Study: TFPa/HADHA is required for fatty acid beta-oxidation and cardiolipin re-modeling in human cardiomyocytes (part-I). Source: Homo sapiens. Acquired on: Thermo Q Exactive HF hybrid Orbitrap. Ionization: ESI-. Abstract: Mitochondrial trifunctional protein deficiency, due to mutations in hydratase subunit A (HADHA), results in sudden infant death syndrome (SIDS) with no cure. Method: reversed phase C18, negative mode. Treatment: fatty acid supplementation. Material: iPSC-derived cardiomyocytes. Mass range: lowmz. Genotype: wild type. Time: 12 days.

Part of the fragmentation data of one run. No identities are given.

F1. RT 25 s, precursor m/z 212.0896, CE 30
[92.0492,29%]
[130.0863,43%]
[134.0268,6%]
[136.0426,22%]
[141.0004,33%]
[146.0965,49%]
[148.1121,100%]
[156.0114,22%]

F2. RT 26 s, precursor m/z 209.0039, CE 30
[127.0001,100%]
[141.0159,24%]

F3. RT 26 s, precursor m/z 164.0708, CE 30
[72.0078,22%]
[122.0348,17%]
[147.0441,100%]
[164.0707,74%]

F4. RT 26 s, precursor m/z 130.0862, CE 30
[130.0504,1%]
[130.0863,100%]

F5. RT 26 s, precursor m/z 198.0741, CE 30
[116.0705,17%]
[130.0862,100%]
[184.0427,5%]

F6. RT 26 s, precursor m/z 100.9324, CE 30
[99.9246,76%]
[100.9324,100%]

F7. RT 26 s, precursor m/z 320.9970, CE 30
[141.0158,100%]

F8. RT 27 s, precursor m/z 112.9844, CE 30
[85.0282,100%]
[88.9252,20%]

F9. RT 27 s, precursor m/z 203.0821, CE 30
[72.0079,15%]
[74.0234,28%]
[116.0494,82%]
[121.0285,8%]
[142.0652,21%]
[159.0919,27%]
[186.0553,5%]
[203.0820,100%]

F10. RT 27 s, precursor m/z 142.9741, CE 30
[85.0280,100%]

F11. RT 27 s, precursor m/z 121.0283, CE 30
[93.0334,20%]
[94.0285,1%]
[108.0203,1%]
[121.0284,100%]

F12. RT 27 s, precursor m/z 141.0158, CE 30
[75.3018,84%]
[105.7139,85%]
[109.0730,97%]
[111.7277,100%]
